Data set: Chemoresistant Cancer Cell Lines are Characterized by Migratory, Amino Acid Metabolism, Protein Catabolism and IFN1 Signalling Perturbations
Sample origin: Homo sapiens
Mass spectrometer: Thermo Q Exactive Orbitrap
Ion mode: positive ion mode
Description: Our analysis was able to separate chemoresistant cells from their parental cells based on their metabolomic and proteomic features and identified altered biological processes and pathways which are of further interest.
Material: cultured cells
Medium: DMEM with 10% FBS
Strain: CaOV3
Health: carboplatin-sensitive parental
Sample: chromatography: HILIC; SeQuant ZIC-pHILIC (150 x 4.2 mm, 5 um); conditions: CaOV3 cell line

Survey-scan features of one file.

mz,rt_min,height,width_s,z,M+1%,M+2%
323.850,4.00,1.7e6,43,-,-,-
467.348,4.02,1.5e6,17,-,-,-
239.175,4.02,1.4e6,11,-,-,-
754.411,4.02,1.3e6,32,-,-,-
468.308,4.03,4.4e6,23,-,-,-
476.307,4.03,2.2e6,14,-,-,-
746.603,4.05,6.3e6,15,-,-,-
772.580,4.05,1.9e6,14,-,-,-
245.194,4.05,1.7e6,23,-,-,-
237.170,4.05,1.1e6,6,-,-,-
692.558,4.05,9.4e5,18,-,-,-
410.326,4.06,1.4e6,22,-,-,-
432.281,4.08,2.7e6,13,-,-,-
343.296,4.08,1.4e6,20,-,-,-
180.102,4.09,1.1e6,11,-,-,-
839.337,4.09,1.1e6,20,-,-,-
523.420,4.12,1.6e6,25,-,-,-
797.621,4.12,1.0e6,8,-,-,-
696.538,4.14,4.9e6,40,1,53,-
262.238,4.14,4.3e6,17,1,23,-
746.557,4.14,1.7e6,7,-,-,-
342.264,4.14,1.6e6,17,-,-,-
837.617,4.14,1.1e6,25,-,-,-
691.538,4.15,1.0e6,12,-,-,-
569.459,4.17,1.1e6,10,-,-,-
680.517,4.18,6.0e6,27,-,-,-
588.491,4.18,5.5e6,29,-,-,-
226.180,4.18,5.1e6,26,-,-,-
388.254,4.18,4.7e6,10,1,15,-
87.400,4.18,2.7e6,5,-,-,-
1080.900,4.18,1.3e6,25,-,-,-
769.593,4.18,1.3e6,7,-,-,-
533.326,4.18,1.1e6,17,-,-,-
589.646,4.18,9.4e5,13,-,-,-
504.710,4.20,5.9e6,42,-,-,-
500.713,4.20,3.5e6,39,-,-,-
506.708,4.20,3.1e6,23,-,-,-
593.642,4.20,2.1e6,42,-,-,-
595.641,4.20,1.5e6,23,-,-,-
748.609,4.20,1.1e6,11,-,-,-
746.613,4.21,6.9e6,78,-,-,-
372.751,4.21,1.5e6,23,-,-,-
551.452,4.21,1.3e6,22,-,-,-
344.228,4.23,4.7e6,9,1,26,-
105.954,4.23,2.4e6,14,-,-,-
193.144,4.23,1.6e6,10,-,-,-
414.781,4.23,1.4e6,20,-,-,-
416.780,4.23,1.2e6,20,-,-,-
584.470,4.24,1.6e6,9,-,-,-
135.102,4.26,3.0e6,6,-,-,-
589.494,4.26,1.0e6,23,-,-,-
265.112,4.27,1.6e6,14,-,-,-
447.348,4.30,1.5e6,15,-,-,-
632.490,4.32,1.1e6,11,-,-,-
448.344,4.33,6.7e6,15,1,23,-
429.338,4.33,3.1e6,10,-,-,-
149.133,4.33,2.8e6,21,-,-,-
316.248,4.33,2.5e6,11,-,-,-
283.175,4.33,1.5e6,5,-,-,-
453.370,4.33,1.4e6,5,-,-,-
475.326,4.33,1.2e6,5,-,-,-
412.311,4.35,1.7e6,18,-,-,-
297.102,4.35,1.4e6,6,-,-,-
591.441,4.35,1.0e6,18,-,-,-
307.111,4.35,9.5e5,13,-,-,-
259.220,4.36,5.5e6,6,-,-,-
230.175,4.36,3.9e6,6,-,-,-
212.165,4.36,2.6e6,5,-,-,-
353.048,4.36,1.8e6,24,-,-,-
466.318,4.36,1.7e6,4,-,-,-
245.185,4.36,1.5e6,6,-,-,-
281.095,4.38,6.1e6,5,-,-,-
466.201,4.38,5.9e6,4,-,-,-
233.138,4.38,5.8e6,5,-,-,-
510.137,4.38,5.8e6,5,1,29,-
616.428,4.38,4.9e6,4,-,-,-
281.150,4.38,3.9e6,5,-,-,-
188.128,4.38,3.6e6,5,-,-,-
271.166,4.38,3.5e6,5,-,-,-
288.217,4.38,3.4e6,5,-,-,-
231.170,4.38,3.3e6,5,-,-,-
250.165,4.38,3.2e6,5,-,-,-
229.154,4.38,3.1e6,5,-,-,-
216.160,4.38,3.0e6,4,-,-,-
215.128,4.38,2.9e6,5,-,-,-
198.149,4.38,2.1e6,4,-,-,-
279.134,4.38,1.8e6,5,-,-,-
483.343,4.38,1.8e6,5,-,-,-
302.196,4.38,1.7e6,3,-,-,-
261.069,4.38,1.7e6,5,-,-,-
190.090,4.38,1.5e6,5,-,-,-
218.139,4.38,1.5e6,7,-,-,-
251.150,4.38,1.5e6,4,-,-,-
200.128,4.38,1.4e6,7,-,-,-
199.133,4.38,1.4e6,4,-,-,-
116.071,4.38,1.4e6,5,-,-,-
262.129,4.38,1.2e6,4,-,-,-
467.235,4.38,1.2e6,11,-,-,-
275.185,4.38,1.1e6,5,-,-,-
292.212,4.38,1.0e6,5,-,-,-
219.159,4.39,6.2e6,4,-,-,-
258.080,4.39,4.6e6,4,-,-,-
201.112,4.39,4.3e6,4,-,-,-
304.157,4.39,4.2e6,3,-,-,-
219.123,4.39,4.1e6,4,-,-,-
183.138,4.39,4.0e6,4,-,-,-
158.118,4.39,3.9e6,4,-,-,-
186.113,4.39,3.0e6,6,-,-,-
299.106,4.39,2.7e6,5,-,-,-
208.097,4.39,2.6e6,4,-,-,-
574.449,4.39,2.5e6,4,-,-,-
173.081,4.39,1.9e6,4,-,-,-
313.118,4.39,1.8e6,5,-,-,-
120.081,4.39,1.7e6,4,-,-,-
174.113,4.39,1.6e6,5,-,-,-
169.086,4.39,1.6e6,5,-,-,-
202.108,4.39,1.5e6,5,-,-,-
314.181,4.39,1.3e6,3,-,-,-
222.113,4.39,1.3e6,5,-,-,-
1032.364,4.39,1.3e6,4,-,-,-
378.177,4.39,1.3e6,5,-,-,-
340.259,4.41,3.4e6,20,-,-,-
212.149,4.41,2.0e6,5,-,-,-
514.250,4.41,1.9e6,13,2,77,-
296.136,4.41,1.8e6,8,-,-,-
447.120,4.41,9.9e5,5,-,-,-
950.819,4.44,1.6e6,5,-,-,-
211.108,4.44,1.4e6,13,-,-,-
950.930,4.44,1.1e6,7,-,-,-
283.122,4.45,6.3e6,9,1,9,-
260.186,4.45,4.8e6,11,1,17,-
517.041,4.45,4.4e6,11,-,-,-
160.097,4.45,3.5e6,8,-,-,-
462.349,4.45,2.3e6,17,-,-,-
269.138,4.45,1.7e6,10,-,-,-
770.680,4.45,1.4e6,19,-,-,-
950.711,4.45,1.3e6,5,-,-,-
619.987,4.45,1.2e6,13,-,-,-
332.288,4.45,1.1e6,33,-,-,-
692.558,4.45,9.7e5,34,-,-,-
911.244,4.47,3.1e6,9,1,52,38
770.605,4.47,2.5e6,35,-,-,-
297.090,4.47,2.1e6,10,-,-,-
290.142,4.47,1.5e6,15,-,-,-
87.511,4.47,1.1e6,10,-,-,-
621.986,4.47,1.0e6,23,-,-,-
1069.674,4.47,1.0e6,5,-,-,-
518.043,4.48,4.4e6,11,-,-,-
519.039,4.48,3.1e6,10,-,-,-
222.080,4.48,2.6e6,11,-,-,-
190.053,4.48,1.5e6,10,-,-,-
513.148,4.48,1.4e6,5,-,-,-
720.586,4.48,1.0e6,44,-,-,-
160.036,4.48,9.9e5,13,-,-,-
478.108,4.50,5.9e6,12,1,26,-
520.041,4.50,2.5e6,12,1,41,50
114.030,4.50,1.9e6,9,-,-,-
933.226,4.50,1.5e6,8,1,41,-
480.316,4.50,9.4e5,28,-,-,-
359.315,4.51,6.4e6,27,-,-,-
87.400,4.51,2.3e6,13,-,-,-
647.459,4.51,2.0e6,14,1,52,-
268.149,4.51,1.1e6,15,-,-,-
1099.002,4.51,1.0e6,15,1,76,-
374.307,4.51,9.8e5,15,-,-,-
377.345,4.54,3.1e6,30,1,18,-
315.175,4.54,2.0e6,15,-,-,-
811.668,4.54,1.6e6,33,-,-,-
462.851,4.54,1.3e6,15,-,-,-
179.074,4.56,1.7e6,7,-,-,-
744.597,4.59,3.4e6,40,-,-,-
748.612,4.59,1.0e6,41,-,-,-
190.108,4.60,6.8e6,13,1,8,-
144.102,4.60,1.5e6,10,-,-,-
579.969,4.60,1.2e6,30,-,-,-
331.284,4.62,5.0e6,24,-,-,-
353.266,4.62,2.0e6,28,-,-,-
395.215,4.62,1.6e6,13,-,-,-
170.118,4.62,1.6e6,12,-,-,-
360.319,4.62,1.6e6,17,-,-,-
341.305,4.62,1.5e6,19,-,-,-
614.571,4.63,4.8e6,84,-,-,-
381.297,4.63,3.0e6,36,-,-,-
174.059,4.63,2.5e6,10,-,-,-
144.963,4.63,1.1e6,5,-,-,-
617.406,4.63,1.1e6,20,-,-,-
132.965,4.63,1.1e6,89,-,-,-
150.059,4.65,2.7e6,12,-,-,-
355.223,4.65,1.5e6,20,-,-,-
158.081,4.65,1.3e6,17,-,-,-
581.967,4.65,1.1e6,24,-,-,-
295.017,4.65,9.9e5,14,-,-,-
709.380,4.65,9.7e5,38,-,-,-
178.086,4.66,1.8e6,62,-,-,-
587.543,4.66,1.5e6,32,-,-,-
146.064,4.66,1.3e6,10,-,-,-
261.090,4.66,1.1e6,14,-,-,-
187.060,4.68,2.3e6,13,-,-,-
354.120,4.68,2.1e6,13,-,-,-
375.239,4.69,3.6e6,15,-,-,-
